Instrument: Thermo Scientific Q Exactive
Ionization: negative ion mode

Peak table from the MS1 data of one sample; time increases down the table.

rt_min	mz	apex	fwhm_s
2.90	100.004	4.8e5	7
2.90	135.045	4.5e5	8
2.90	215.015	3.1e5	18
2.90	185.118	2.5e5	5
2.90	113.061	2.0e5	6
2.90	834.527	1.9e5	6
2.90	183.102	1.8e5	7
2.90	173.118	1.8e5	4
2.90	269.139	1.6e5	9
2.90	810.529	1.6e5	5
2.91	270.617	8.4e5	6
2.91	149.009	6.2e5	5
2.91	340.184	2.8e5	5
2.91	211.097	2.1e5	6
2.91	281.139	1.9e5	8
2.91	99.045	1.8e5	7
2.91	243.123	1.4e5	14
2.91	157.040	1.3e5	5
2.91	271.625	1.1e6	5
2.91	151.040	3.3e5	9
2.91	806.496	2.4e5	6
2.91	227.059	2.4e5	5
2.91	353.233	2.0e5	9
2.91	127.076	1.5e5	10
2.91	535.196	1.4e5	4
2.91	112.985	1.3e5	7
2.91	217.011	1.2e5	7
2.92	241.039	6.9e5	4
2.92	224.027	3.5e5	4
2.92	209.045	3.3e5	4
2.92	317.175	2.5e5	4
2.92	483.232	1.9e5	2
2.92	301.060	1.7e5	3
2.92	221.104	1.3e5	3
2.92	782.497	1.3e5	2
2.92	479.373	5.1e5	3
2.92	409.272	3.7e5	3
2.92	243.171	1.5e5	5
2.92	242.038	1.3e5	2
2.93	436.216	3.3e5	5
2.93	407.256	1.2e5	3
2.93	857.517	7.7e5	3
2.93	762.507	4.9e5	3
2.93	883.532	3.9e5	3
2.93	391.197	3.4e5	5
2.93	421.155	2.8e5	3
2.93	311.223	2.4e5	5
2.93	738.507	2.4e5	3
2.93	881.516	1.8e5	3
2.93	414.232	1.8e5	5
2.93	440.247	1.7e5	3
2.93	333.192	1.7e5	4
2.93	427.031	1.7e5	2
2.93	338.121	1.7e5	4
2.93	338.012	1.4e5	10
2.93	347.207	1.4e5	6
2.93	217.061	1.3e5	3
2.94	449.173	7.1e5	4
2.94	412.216	7.0e5	4
2.94	467.314	5.2e5	4
2.94	408.185	4.5e5	5
2.94	277.015	2.8e5	3
2.94	513.902	2.8e5	3
2.94	365.015	2.4e5	3
2.94	199.097	1.6e5	11
2.94	434.200	1.5e5	5
2.94	303.137	1.3e5	3
2.94	345.165	1.3e5	3
2.94	279.012	1.2e5	2
2.94	206.082	2.6e5	6
2.94	194.057	2.1e5	4
2.94	166.062	2.0e5	7
2.94	343.176	1.8e5	4
2.94	355.176	1.7e5	4
2.94	504.242	1.5e5	6
2.94	309.207	1.4e5	4
2.95	299.026	7.6e5	5
2.95	101.061	6.4e5	67
2.95	353.013	4.6e5	4
2.95	355.010	2.1e5	4
2.95	337.215	1.9e5	4
2.95	300.025	1.9e5	4
2.95	381.241	1.7e5	3
2.95	327.181	1.7e5	11
2.95	461.181	1.3e5	3
2.95	146.024	5.0e5	4
2.95	299.186	2.4e5	6
2.96	330.134	1.1e6	4
2.96	200.050	1.9e5	9
2.96	400.180	1.8e5	5
2.96	229.144	1.2e5	11
2.96	331.142	3.4e5	3
2.96	384.185	3.4e5	5
2.96	319.176	3.3e5	5
2.96	297.170	2.6e5	8
2.96	305.175	2.1e5	5
2.96	391.212	1.6e5	2
2.96	425.276	1.5e5	2
2.96	401.231	1.5e5	3
2.96	160.043	1.4e5	5
2.96	97.066	1.3e5	6
2.96	511.703	1.3e5	3
2.97	422.162	1.0e6	5
2.97	317.161	6.3e5	6
2.97	345.087	2.9e5	15
2.97	458.348	2.6e5	5
2.97	426.196	2.1e5	6
2.97	277.144	1.6e5	5
2.97	319.027	1.5e5	10
2.97	341.197	1.4e5	7
2.97	340.174	1.4e5	2
2.97	496.267	2.9e5	6
2.97	645.304	2.5e5	4
2.97	552.330	2.4e5	5
2.97	286.210	2.2e5	5
2.97	606.377	1.9e5	6
2.97	99.008	1.8e5	4
2.97	951.544	1.7e5	5
2.97	474.147	1.7e5	4
2.97	283.191	1.6e5	5
2.97	231.123	1.6e5	5
2.97	588.330	1.4e5	4
2.97	255.160	1.3e5	3
2.97	975.639	1.3e5	4
2.98	476.278	9.5e5	6
2.98	462.286	7.9e5	6
2.98	568.361	7.8e5	5
2.98	478.294	7.8e5	5
2.98	595.288	7.3e5	4
2.98	257.176	7.1e5	5
2.98	305.160	6.6e5	5
2.98	643.288	6.2e5	5
2.98	604.322	5.9e5	5
2.98	451.213	5.7e5	5
2.98	661.275	5.5e5	5
2.98	528.309	4.8e5	5
2.98	620.335	4.3e5	6
2.98	597.304	3.8e5	3
2.98	929.528	3.4e5	5
2.98	504.309	3.0e5	5
2.98	367.212	2.7e5	9
2.98	933.532	2.7e5	5
2.98	888.573	2.7e5	5
2.98	466.293	2.7e5	5
2.98	697.356	2.4e5	4
2.98	369.228	2.4e5	4
2.98	596.392	2.4e5	5
2.98	598.372	2.2e5	3
2.98	634.316	2.1e5	7
2.98	576.286	2.0e5	6
2.98	633.304	2.0e5	6
2.98	285.126	1.9e5	6
2.98	245.139	1.8e5	5
2.98	570.341	1.6e5	4
2.98	581.931	1.6e5	5
2.98	383.207	1.6e5	7
2.98	243.160	1.5e5	5
2.98	553.932	1.3e5	4
2.98	440.162	1.3e5	5
2.98	864.574	9.0e5	33
2.98	584.356	8.6e5	6
2.98	508.340	8.6e5	6
2.98	568.267	6.9e5	6
2.98	571.288	4.1e5	5
2.98	544.268	3.7e5	5
2.98	540.330	3.1e5	5
2.98	409.235	3.1e5	6
2.98	225.007	3.0e5	9
2.98	435.251	2.3e5	6
2.98	485.091	2.0e5	3
2.98	582.821	1.7e5	2
2.98	525.664	1.7e5	6
2.98	537.664	1.6e5	3
2.98	295.155	1.6e5	7
2.98	618.341	1.6e5	4
2.98	680.414	1.6e5	5
2.98	385.223	1.6e5	5
2.98	572.348	1.6e5	4
2.98	481.235	1.5e5	6
2.98	341.137	1.5e5	5
2.98	453.132	1.5e5	4
2.98	506.324	1.4e5	7
2.98	315.181	1.4e5	5
2.98	949.494	1.4e5	3
2.98	628.325	1.4e5	4
2.98	313.165	1.3e5	9
2.98	935.545	1.3e5	6
2.99	331.176	4.6e5	6
2.99	544.317	4.0e5	6
2.99	457.235	3.2e5	6
2.99	901.498	2.7e5	5
2.99	361.181	2.7e5	5
2.99	315.145	2.6e5	6
2.99	437.267	2.4e5	5
2.99	231.077	2.1e5	7
2.99	242.103	1.7e5	11
2.99	271.191	1.7e5	5
2.99	159.066	1.6e5	3
2.99	228.160	1.5e5	4
2.99	652.383	1.4e5	3
2.99	403.234	1.3e5	8
2.99	488.091	1.3e5	6
2.99	241.030	1.3e5	8
2.99	608.299	1.3e5	6
2.99	454.111	1.3e5	4
2.99	632.300	5.2e5	6
2.99	498.264	4.0e5	7
2.99	181.077	3.7e5	5
2.99	621.340	1.8e5	5
2.99	949.530	1.3e5	5
3.00	178.051	5.1e5	7
3.00	433.235	3.7e5	7
3.00	581.323	1.5e5	5
3.00	184.098	1.4e5	7
3.01	172.098	9.8e5	7
3.01	167.061	3.2e5	6
3.01	174.056	2.5e5	7
3.01	255.141	1.9e5	6
3.01	428.211	1.9e5	5
3.01	524.656	1.8e5	7
3.01	278.995	1.3e5	6
3.01	465.305	5.5e5	7
3.01	158.082	5.2e5	7
3.01	307.112	2.9e5	6
3.01	406.434	2.3e5	3
3.01	273.171	2.3e5	6
3.01	378.132	2.1e5	11
3.01	814.516	1.8e5	21
3.01	117.055	1.4e5	10
3.02	838.559	1.8e5	23
3.02	546.314	1.2e5	5
3.02	99.008	2.1e5	3
3.02	131.035	1.5e5	6
3.03	515.102	3.9e5	7
3.03	303.145	3.0e5	8
3.03	103.040	3.6e5	10
3.03	224.165	2.6e5	8
3.03	159.066	1.5e5	6
3.04	173.004	6.4e5	45
3.04	204.066	6.4e5	9
3.04	239.032	2.0e5	10
3.04	143.071	1.6e5	36
3.04	159.056	9.5e5	11
3.04	147.066	5.4e5	8
3.04	180.078	3.8e5	11
3.04	864.529	1.7e5	11
3.04	300.067	1.3e5	14
3.05	294.032	4.7e5	11
3.05	98.025	4.5e5	25
3.05	518.101	3.3e5	6
3.05	842.536	2.6e5	5
3.05	98.967	2.4e5	31
3.05	286.050	2.1e5	9
3.05	261.055	5.4e5	14
3.05	309.043	3.4e5	12
3.05	398.104	2.1e5	9
3.06	272.034	2.4e5	12
3.06	225.051	1.8e5	10
3.06	262.041	1.3e5	8
3.06	100.004	4.6e5	10
3.06	227.067	1.3e5	13
3.07	296.029	1.8e5	11
3.07	311.040	1.3e5	10
3.07	75.008	7.4e5	41
3.07	96.970	5.7e5	32
3.07	260.044	3.3e5	10
3.08	226.083	1.9e5	10
3.08	115.003	1.7e5	22
3.08	134.047	7.0e5	44
3.08	273.066	5.3e5	12
3.08	256.039	2.5e5	9
3.08	195.976	2.1e5	13
3.08	96.960	1.8e5	16
3.08	193.979	1.7e5	12
3.08	166.018	1.7e5	18
3.08	259.039	1.4e5	13
3.09	130.087	7.8e5	38
3.09	116.071	3.6e5	34
3.09	140.976	2.2e5	12
3.09	305.056	3.5e5	13
3.09	105.989	2.2e5	11
3.09	142.973	2.1e5	14
3.09	220.971	1.6e5	13
3.09	87.972	1.3e5	14
3.11	252.978	1.8e5	10
3.11	371.104	1.7e5	37
3.11	405.912	1.3e5	2
3.12	250.981	4.6e5	9
3.12	341.032	2.0e5	15
3.14	116.972	1.8e5	37
3.14	175.001	2.5e5	42
3.14	196.994	1.3e5	27
3.15	135.894	2.3e5	13
3.17	136.891	5.8e5	15
3.19	842.539	2.7e5	11
3.23	182.046	1.8e5	26
3.23	867.592	1.4e5	32
3.24	793.534	2.8e5	32
3.24	250.019	2.5e5	26
3.24	452.277	2.4e5	5
3.24	462.285	1.3e5	6
3.26	792.531	6.5e5	21
3.26	138.019	4.9e5	79
3.26	866.588	3.4e5	34
3.26	241.073	3.3e5	7
3.26	405.912	2.8e5	7
3.26	794.528	2.6e5	17
3.26	120.016	1.5e5	47
3.26	840.531	8.4e5	24
3.26	816.574	7.4e5	33
3.26	558.333	7.0e5	5
3.26	844.562	3.7e5	31
3.26	868.561	1.3e5	29
3.27	578.301	4.1e5	5
3.27	442.143	3.1e5	6
3.27	378.132	3.0e5	7
3.27	405.899	2.8e5	6
3.28	95.025	8.5e5	28
3.28	582.377	6.6e5	7
3.28	554.345	5.9e5	7
3.28	530.301	5.2e5	6
3.28	602.345	4.5e5	6
3.28	406.428	3.8e5	8
3.28	842.585	2.7e5	34
3.28	554.301	1.9e5	5
3.28	409.177	1.6e5	7
3.29	578.345	2.2e5	6
3.29	275.981	1.3e5	38
3.29	366.161	3.2e5	12
3.29	313.099	1.3e5	9
3.30	108.996	2.7e5	29
3.30	169.017	1.5e5	36
3.30	555.349	1.8e5	6
3.30	603.349	1.5e5	6
3.31	218.103	2.8e5	22
3.33	868.605	4.5e5	31
3.37	265.037	1.8e5	30
3.38	406.435	1.4e5	5
3.42	892.605	1.4e5	32
3.42	216.981	1.8e5	9
3.47	192.066	2.6e5	8
3.50	276.978	4.6e5	39
3.50	480.309	1.8e5	8
3.54	241.073	3.8e5	6
3.54	406.436	1.9e5	4
3.55	406.423	2.5e5	5
3.56	406.430	3.0e5	7
3.56	442.143	2.1e5	8
3.57	378.131	2.6e5	8
3.57	405.904	3.4e5	5
3.57	96.922	2.3e5	40
3.58	330.919	3.0e5	17
3.58	405.898	2.3e5	4
3.58	208.934	5.1e5	10
3.58	312.908	1.9e5	8
3.58	278.975	1.8e5	40
3.58	409.177	1.3e5	8
3.59	210.931	2.1e5	10
3.59	405.911	2.4e5	6
3.59	332.915	1.3e5	16
3.60	138.875	2.5e5	28
3.60	136.877	2.3e5	32
3.62	172.958	1.6e5	15
3.62	108.902	1.3e5	52
3.64	130.996	1.6e5	63
3.65	128.999	2.4e5	62
3.71	292.622	1.8e5	13
3.72	157.997	1.3e5	7
3.76	286.622	1.6e5	13
3.76	255.985	1.3e5	15
3.80	157.997	1.6e5	3
3.81	279.614	6.1e5	23
3.81	188.035	5.6e5	23
3.81	158.124	1.5e5	4
3.81	282.252	1.3e5	18
3.83	182.825	2.0e5	25
3.87	135.971	3.7e5	64
3.89	221.104	1.5e5	43
3.91	130.066	3.5e5	31
3.92	186.103	6.4e5	162
3.93	135.045	5.1e5	41
3.94	280.622	3.5e5	11
3.94	769.502	1.4e5	7
3.94	278.606	1.4e5	18
3.95	269.248	1.5e5	14
3.96	119.976	3.1e5	45
3.96	248.080	1.8e5	7
3.97	158.126	1.3e5	4
3.97	114.895	1.4e5	24
3.99	83.025	6.1e5	35
3.99	153.981	2.9e5	72
3.99	106.041	1.7e5	2
3.99	157.996	1.3e5	5
4.00	122.976	2.7e5	41
4.00	159.056	2.1e5	11
4.00	241.217	1.7e5	13
4.01	158.124	1.3e5	6
4.03	268.930	1.9e5	19
4.04	227.201	5.1e5	12
4.04	365.246	3.0e5	24
